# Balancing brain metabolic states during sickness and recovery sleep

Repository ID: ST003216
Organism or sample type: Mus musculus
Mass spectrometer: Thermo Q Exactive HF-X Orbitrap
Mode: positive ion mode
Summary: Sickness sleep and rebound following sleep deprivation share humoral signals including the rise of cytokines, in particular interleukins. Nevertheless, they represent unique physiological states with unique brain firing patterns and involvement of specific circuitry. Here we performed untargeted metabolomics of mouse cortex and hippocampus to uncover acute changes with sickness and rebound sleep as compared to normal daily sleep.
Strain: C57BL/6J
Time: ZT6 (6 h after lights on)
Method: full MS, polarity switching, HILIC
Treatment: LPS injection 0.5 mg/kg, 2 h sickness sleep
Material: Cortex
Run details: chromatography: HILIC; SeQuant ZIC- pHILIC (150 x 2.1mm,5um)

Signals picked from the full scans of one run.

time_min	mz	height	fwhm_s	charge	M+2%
9.78	488.3931	4.2e5	121	-	-
9.78	198.0756	3.4e5	8	-	-
9.80	124.0867	3.3e6	7	-	-
9.80	324.0580	1.5e6	9	-	-
9.80	384.1487	1.1e6	8	1	-
9.80	615.1524	1.0e6	9	1	-
9.80	450.0170	9.1e5	6	-	-
9.80	215.1020	8.2e5	9	-	-
9.80	241.0482	6.5e5	8	-	-
9.80	195.0875	4.8e5	125	-	-
9.80	956.1329	3.4e5	5	-	-
9.80	315.1574	2.7e5	26	-	-
9.82	142.0261	4.0e6	3	-	-
9.82	235.0918	1.5e6	10	-	-
9.82	525.0167	7.1e5	7	-	-
9.82	560.0886	5.8e5	5	-	-
9.82	506.0126	4.1e5	7	-	-
9.82	855.0631	3.6e5	5	-	-
9.84	776.0813	2.6e6	7	1	-
9.84	371.0352	1.8e6	10	1	-
9.84	427.0305	8.1e5	8	-	-
9.84	719.0811	6.0e5	6	-	-
9.84	532.1189	5.5e5	8	-	-
9.84	560.1404	3.6e5	8	-	-
9.84	757.0657	3.2e5	6	-	-
9.84	639.1225	2.9e5	10	-	-
9.85	250.0928	1.1e6	8	-	-
9.85	175.0822	8.1e5	10	-	-
9.85	77.4540	3.9e5	6	-	-
9.87	239.1384	3.2e6	396	-	-
9.87	569.0540	1.6e6	7	-	-
9.87	550.0387	9.7e5	6	-	-
9.87	838.1177	6.6e5	6	1	-
9.87	350.0505	6.1e5	8	-	-
9.87	213.0943	6.0e5	51	-	-
9.87	452.1164	5.7e5	9	-	-
9.87	298.0960	5.5e5	10	-	-
9.87	87.2619	5.2e5	9	-	-
9.87	233.0664	4.0e5	8	-	-
9.87	87.2627	3.9e5	9	-	-
9.87	387.0090	3.8e5	9	-	-
9.87	110.0347	3.5e5	7	-	-
9.87	917.0997	3.2e5	4	-	-
9.87	119.0350	2.9e5	9	-	-
9.89	114.0660	4.6e6	22	-	-
9.89	220.0032	8.5e5	7	-	-
9.89	278.1240	6.4e5	10	-	-
9.89	343.0111	5.6e5	6	-	-
9.89	138.0425	5.2e5	9	-	-
9.89	271.1046	4.6e5	9	-	-
9.89	512.0540	4.4e5	8	-	-
9.89	180.0863	3.9e5	9	-	-
9.89	673.0466	3.9e5	4	-	-
9.89	710.0727	3.6e5	6	-	-
9.91	631.0907	3.5e6	6	1	-
9.91	124.0867	3.2e6	10	-	-
9.91	353.1131	1.2e6	7	-	-
9.91	772.1095	5.9e5	6	-	-
9.91	131.1176	3.1e5	86	-	-
9.93	122.0809	3.1e6	12	-	-
9.93	565.0820	1.1e6	6	-	-
9.93	212.0893	9.7e5	26	-	-
9.93	186.0773	2.9e5	11	-	-
9.95	424.0633	4.1e6	6	1	-
9.95	214.0986	6.5e5	75	-	-
9.95	589.0273	5.5e5	4	-	-
9.95	422.9773	5.4e5	4	-	-
9.95	221.0763	4.3e5	12	-	-
9.95	299.9692	3.1e5	6	-	-
9.95	600.0270	2.8e5	8	-	-
9.97	545.9855	1.8e6	4	-	-
9.97	247.1282	1.1e6	8	-	-
9.97	305.0266	5.6e5	8	-	-
9.97	459.0079	3.8e5	9	-	-
9.97	448.0087	3.3e5	4	-	-
9.99	502.9434	2.6e6	7	1	-
9.99	164.0080	1.0e6	11	-	-
9.99	146.9801	4.5e5	73	-	-
10.00	317.9894	9.9e5	16	-	-
10.00	240.0026	3.4e5	8	-	-
10.02	459.9013	4.7e6	10	1	3
10.02	135.1013	3.0e6	9	-	-
10.02	465.0769	5.4e5	10	-	-
10.02	294.9370	3.4e5	9	-	-
10.04	114.0660	4.6e6	19	-	-
10.04	124.0867	2.9e6	6	-	-
10.04	116.0105	1.7e6	9	-	-
10.04	335.0727	1.2e6	8	-	-
10.04	248.0524	9.8e5	9	-	-
10.04	372.0444	9.4e5	9	-	-
10.04	443.9416	4.2e5	9	-	-
10.04	422.0347	3.2e5	9	-	-
10.04	248.0871	3.1e5	12	-	-
10.04	231.0258	3.0e5	9	-	-
10.04	481.8833	2.8e5	15	-	-
10.06	97.0282	4.9e6	9	1	-
10.06	140.0105	4.1e6	9	-	-
10.06	338.0753	2.7e6	8	1	-
10.06	81.0333	8.9e5	9	-	-
10.06	144.9819	8.8e5	116	-	-
10.06	109.0282	8.2e5	15	-	-
10.06	213.0153	4.9e5	9	-	-
10.06	181.0703	4.1e5	8	-	-
10.06	127.0387	3.7e5	11	-	-
10.06	120.9659	3.2e5	11	-	-
10.06	620.7984	3.1e5	9	-	-
10.08	194.0842	4.8e6	8	-	-
10.08	274.9473	7.3e5	13	-	-
10.08	450.9245	3.9e5	7	-	-
10.08	439.9115	2.7e5	13	-	-
10.08	636.7582	2.7e5	9	-	-
10.10	400.8995	1.0e6	10	-	-
10.10	438.8410	6.2e5	11	-	-
10.10	433.8857	5.2e5	11	-	-
10.10	514.8359	5.2e5	10	-	-
10.10	494.8461	4.6e5	13	-	-
10.10	414.8828	3.2e5	13	-	-
10.12	203.0522	2.0e6	9	1	-
10.12	336.8931	1.8e6	15	-	-
10.12	212.0687	4.8e5	11	-	-
10.12	253.0077	3.1e5	10	-	-
10.12	599.8340	2.8e5	15	-	-
10.14	437.1324	2.7e6	9	1	-
10.14	379.9352	4.8e5	20	-	-
10.14	244.0786	4.5e5	9	-	-
10.14	383.1149	3.7e5	8	-	-
10.14	654.7683	3.5e5	10	-	-
10.14	556.7920	3.2e5	9	-	-
10.14	257.0890	3.1e5	8	-	-
10.14	540.8323	2.8e5	9	-	-
10.15	124.0867	3.0e6	14	-	-
10.15	216.0862	7.8e5	8	-	-
10.15	261.0363	5.8e5	9	-	-
10.15	212.1023	4.8e5	47	-	-
10.15	402.0549	4.7e5	7	-	-
10.15	205.0815	2.7e5	8	-	-
10.17	256.9271	1.0e6	18	-	-
10.17	285.1202	9.2e5	12	1	-
10.17	278.0627	6.3e5	8	-	-
10.19	283.0181	5.4e5	8	-	-
10.19	212.0897	5.0e5	15	-	-
10.21	562.1533	9.3e5	9	1	-
10.23	144.1017	1.5e6	8	-	-
10.25	324.0582	5.1e6	9	-	-
10.25	112.0503	2.9e6	9	-	-
10.25	116.1068	2.9e5	18	-	-
10.27	346.0401	9.8e5	8	-	-
10.27	623.0300	4.3e5	8	-	-
10.27	588.0851	4.1e5	9	-	-
10.27	219.1335	4.1e5	8	-	-
10.27	469.0486	3.8e5	9	-	-
10.29	223.0742	1.6e6	10	-	-
10.29	176.9613	1.3e6	21	-	-
10.29	268.1019	1.0e6	9	1	-
10.32	191.0659	1.0e6	9	-	-
10.32	278.9090	2.8e5	16	-	-
10.34	128.1067	3.4e6	26	-	-
10.34	122.0809	3.3e6	28	-	-
10.34	132.1016	2.3e6	35	-	-
10.34	219.0048	8.4e5	8	-	-
10.34	316.9034	5.5e5	26	-	-
10.34	237.0153	4.4e5	8	-	-
10.36	273.0362	3.8e5	12	-	-
10.36	338.8852	2.8e5	16	-	-
10.36	313.0285	2.7e5	8	-	-
10.38	193.9975	2.8e6	27	-	-
10.38	303.0467	1.3e6	9	1	-
10.38	343.0390	2.7e5	8	-	-
10.42	194.0842	4.5e6	9	-	-
10.44	502.9849	5.7e5	8	-	-
10.44	665.0372	3.5e5	8	-	-
10.46	584.0872	2.9e6	8	1	5
10.46	589.0426	1.1e6	8	1	-
10.46	580.9717	9.8e5	8	1	-
10.46	97.0282	9.2e5	9	-	-
10.46	426.9901	7.5e5	9	-	-
10.46	422.0347	6.4e5	10	-	-
10.47	243.0258	8.4e5	12	-	-
10.49	291.1290	2.4e6	8	1	-
10.49	930.1176	3.3e5	7	-	-
10.51	176.0552	1.4e6	67	-	-
10.51	212.0898	6.3e5	16	-	-
10.53	427.0940	1.8e6	9	1	-
10.53	346.1250	4.9e5	9	-	-
10.53	262.0499	4.5e5	25	-	-
10.53	364.0776	3.4e5	9	-	-
10.55	194.0842	5.2e6	8	-	-
10.55	171.1125	3.9e6	35	-	-
10.55	508.0017	1.7e6	8	1	-
10.55	153.0404	4.8e5	8	-	-
10.55	505.0827	3.6e5	10	-	-
10.55	453.0831	2.7e5	9	-	-
10.57	727.1213	5.3e6	7	1	5
10.57	386.0461	3.8e6	10	1	-
10.57	124.0867	3.1e6	81	-	-
10.57	540.0279	2.0e6	10	1	-
10.57	442.0413	9.9e5	8	-	-
10.57	365.0615	7.6e5	9	-	-
10.57	212.0888	7.5e5	24	-	-
10.57	562.0097	5.4e5	11	-	-
10.57	91.0146	5.4e5	9	-	-
10.57	749.1037	5.1e5	7	-	-
10.57	522.0076	4.7e5	11	-	-
10.57	212.0709	4.6e5	28	-	-
10.57	91.0155	3.9e5	9	-	-
10.57	575.1515	3.5e5	8	-	-
10.59	402.0201	5.5e5	10	-	-
10.59	618.0714	2.9e5	8	-	-
10.61	193.9974	3.2e6	12	-	-
10.61	538.0822	4.8e5	8	-	-
10.61	581.9843	3.9e5	10	-	-
10.62	606.1305	3.0e5	6	-	-
10.64	234.0765	4.8e5	35	-	-
10.64	624.0932	2.8e5	8	-	-
10.66	243.0735	1.5e6	11	-	-
10.68	242.6414	1.2e6	10	2	-
10.68	127.0387	9.0e5	7	-	-
10.68	260.0758	5.7e5	7	-	-
10.68	744.0805	5.3e5	8	1	-
10.68	69.2743	4.2e5	8	-	-
10.68	372.5438	2.9e5	8	-	-
10.70	225.0153	8.6e5	8	-	-
10.70	299.0841	6.1e5	7	-	-
10.70	298.9921	3.6e5	7	-	-
10.70	207.0048	3.6e5	8	-	-
10.70	69.2749	3.3e5	8	-	-
10.72	278.0628	3.7e6	7	-	-
10.72	98.9839	3.0e6	10	-	-
10.72	283.0181	2.4e6	8	1	-
10.72	521.0653	1.6e6	6	1	-
10.72	339.0133	5.2e5	8	-	-
10.72	458.9814	4.5e5	7	-	-
10.72	205.0022	4.5e5	7	-	-
10.72	205.1178	3.3e5	8	-	-
10.72	543.0471	2.9e5	5	-	-
10.74	114.0660	4.4e6	45	-	-
10.74	136.0615	3.2e6	52	-	-
10.74	190.0494	7.6e5	379	-	-
10.74	375.1135	3.4e5	8	-	-
10.76	327.0788	5.5e6	3	-	-
10.76	194.0841	4.6e6	57	-	-
10.76	436.9997	2.6e6	7	1	-
10.76	263.0866	2.1e6	7	1	-
10.76	408.1599	1.7e6	5	-	-
10.76	343.0528	1.3e6	3	-	-
10.76	212.0891	6.0e5	9	-	-
10.76	254.9478	4.2e5	10	-	-
10.76	236.9374	3.7e5	10	-	-
10.78	84.0442	3.9e6	7	-	-
10.78	135.1013	3.1e6	16	-	-
10.78	552.8434	2.2e6	4	-	-
10.78	374.9160	1.1e6	7	-	-
10.78	102.0548	1.1e6	7	-	-
10.78	550.8796	8.4e5	3	-	-
10.78	657.0241	7.6e5	3	-	-
10.78	710.2179	6.7e5	6	-	-
10.78	394.8902	5.9e5	4	-	-
10.78	76.2729	5.6e5	7	-	-
10.78	612.9631	4.6e5	3	-	-
10.78	241.0811	4.5e5	8	-	-
10.78	76.2736	4.2e5	6	-	-
10.78	269.0762	3.7e5	4	-	-
10.78	245.0764	3.6e5	6	-	-
10.78	306.0941	2.9e5	5	-	-
10.79	199.9867	4.0e6	3	-	-
10.79	287.0865	1.4e6	7	-	-
10.79	709.6454	3.0e5	4	-	-
10.81	136.0615	2.8e6	43	-	-
10.81	107.0700	6.7e5	292	-	-
10.81	202.1797	3.8e5	13	-	-
10.83	176.9884	4.3e6	4	-	-
10.83	140.0104	2.0e6	16	-	-
10.83	621.4425	1.4e6	4	-	-
10.83	709.9321	8.1e5	15	-	-
10.83	177.6573	8.0e5	17	-	-
10.83	176.2884	7.5e5	12	-	-
10.83	621.5679	7.4e5	19	-	-
10.83	97.0046	6.1e5	4	-	-
10.83	354.8702	4.5e5	14	-	-
10.83	217.9710	3.5e5	20	-	-
10.85	550.8671	5.0e6	11	1	10
10.85	374.9034	3.6e6	13	-	-
10.85	415.9299	2.9e6	16	1	-
10.85	257.9769	2.4e6	14	-	-
10.85	239.9665	2.0e6	16	-	-
10.85	726.8301	1.4e6	16	-	-
10.85	176.9807	1.3e6	6	-	-
10.85	176.9851	1.3e6	7	-	-
10.85	902.7941	5.0e5	20	-	-
10.85	212.1196	4.9e5	66	-	-
10.85	218.0234	4.3e5	17	-	-
10.85	95.9952	3.8e5	19	-	-
10.85	316.9386	3.3e5	7	-	-
10.87	176.9662	5.6e6	17	-	-
10.87	176.9767	3.4e6	9	-	-
10.87	176.9624	1.7e6	8	-	-
10.87	545.9240	1.3e6	9	-	-
10.87	315.9409	1.0e6	18	-	-
10.87	409.8514	7.2e5	10	-	-
10.87	314.9432	5.7e5	16	-	-
10.87	376.9005	5.3e5	13	-	-
10.87	196.0798	3.6e5	9	-	-
10.87	133.1009	3.1e5	17	-	-
10.89	88.2320	5.3e6	9	-	-
10.89	88.2328	4.1e6	9	-	-
10.89	95.9964	2.3e6	13	-	-
10.89	194.9944	1.3e6	19	-	-
10.89	710.0753	7.8e5	22	-	-
10.89	132.2226	7.6e5	12	-	-
10.89	721.8878	6.4e5	12	-	-
10.89	140.9493	5.3e5	11	-	-
10.89	430.0873	5.2e5	14	-	-
10.89	119.0894	4.8e5	22	-	-
10.89	450.8778	4.5e5	13	-	-
10.89	78.3164	3.7e5	12	-	-
10.89	80.9726	3.4e5	7	-	-
10.89	643.3122	3.2e5	8	-	-
10.91	194.0026	3.4e6	14	-	-
10.91	193.9751	3.1e6	16	-	-
10.91	392.9139	1.6e6	12	-	-
10.91	281.9937	9.1e5	20	-	-
10.91	728.8191	7.6e5	13	-	-
10.91	585.8150	7.3e5	11	-	-
10.91	375.9043	6.4e5	10	-	-
10.91	238.0373	6.1e5	9	-	-
10.91	132.2242	5.6e5	12	-	-
10.91	193.9480	4.4e5	11	-	-
10.91	714.4738	3.8e5	12	-	-
10.91	584.8173	3.7e5	12	-	-
10.91	528.8009	3.4e5	8	-	-
10.91	238.9168	3.1e5	21	-	-
10.91	273.9166	3.0e5	12	-	-
10.92	194.9814	2.0e6	18	-	-
10.92	552.8554	1.8e6	16	-	-
10.92	621.3166	1.5e6	7	-	-
10.92	282.9905	1.2e6	19	-	-
10.92	193.9812	7.2e5	16	-	-
10.92	123.0400	6.2e5	75	-	-
10.92	417.9275	4.8e5	12	-	-
10.92	572.8140	4.7e5	14	-	-
10.92	259.9747	4.5e5	13	-	-
10.92	465.1424	2.9e5	25	-	-
10.92	69.0698	2.8e5	11	-	-
10.94	176.9649	4.1e6	13	-	-
10.94	193.9922	2.7e6	12	-	-
10.94	176.9780	2.5e6	14	-	-
10.94	194.0201	1.8e6	21	-	-
10.94	352.9177	1.7e6	14	-	-
10.94	393.9190	1.1e6	12	-	-
10.94	352.9542	8.6e5	11	-	-
10.94	194.0057	8.1e5	14	-	-
10.94	881.8291	4.6e5	13	-	-
10.94	408.8536	4.3e5	16	-	-
10.94	351.0139	3.6e5	14	-	-
10.94	241.9638	3.4e5	16	-	-
10.94	449.8800	3.1e5	13	-	-
10.94	194.7855	3.1e5	8	-	-
10.94	727.8315	2.8e5	10	-	-
10.96	376.8922	2.5e6	21	-	-
10.96	613.1575	1.0e6	9	-	-
10.96	352.8844	7.4e5	20	-	-
10.96	176.9348	6.6e5	17	-	-
10.96	709.7883	6.3e5	10	-	-
10.96	176.9985	5.4e5	9	-	-
10.96	338.3408	4.8e5	96	-	-
10.96	882.8289	4.6e5	14	-	-
10.96	538.1610	4.5e5	17	-	-
10.96	410.9450	3.7e5	13	-	-
10.96	594.8236	3.5e5	12	-	-
10.96	193.1332	3.3e5	32	-	-
10.98	80.9730	3.2e5	9	-	-
11.00	176.9634	1.9e6	6	-	-
11.00	176.9842	1.1e6	17	-	-
11.00	88.1119	7.4e5	22	-	-
11.00	710.3623	6.7e5	11	-	-
11.00	194.0133	4.4e5	17	-	-
11.00	193.9828	4.0e5	12	-	-
11.00	176.9428	3.9e5	13	-	-
11.00	207.1236	3.3e5	25	-	-
11.02	779.7891	6.3e5	11	-	-
11.02	247.1659	5.3e5	10	-	-
11.02	172.1158	3.7e5	64	-	-
11.02	117.0907	3.1e5	25	-	-
11.04	176.9903	4.8e6	17	-	-
11.04	176.9544	2.0e6	8	-	-
11.05	176.9524	4.5e6	25	-	-
11.05	176.9832	9.5e5	6	-	-
11.05	621.0661	6.2e5	19	-	-
11.05	714.3894	4.9e5	7	-	-
11.05	259.9657	4.5e5	184	-	-
11.05	779.3328	4.3e5	12	-	-
11.07	621.1908	6.3e5	9	-	-
11.07	109.0758	4.7e5	15	-	-
11.07	249.0711	3.7e5	8	-	-
11.07	245.0763	3.4e5	9	-	-
11.07	211.0961	2.8e5	29	-	-
11.09	260.1962	2.5e6	10	1	-
11.09	126.1023	1.6e6	13	-	-
11.09	263.0867	7.9e5	11	-	-
11.09	212.0883	4.7e5	19	-	-
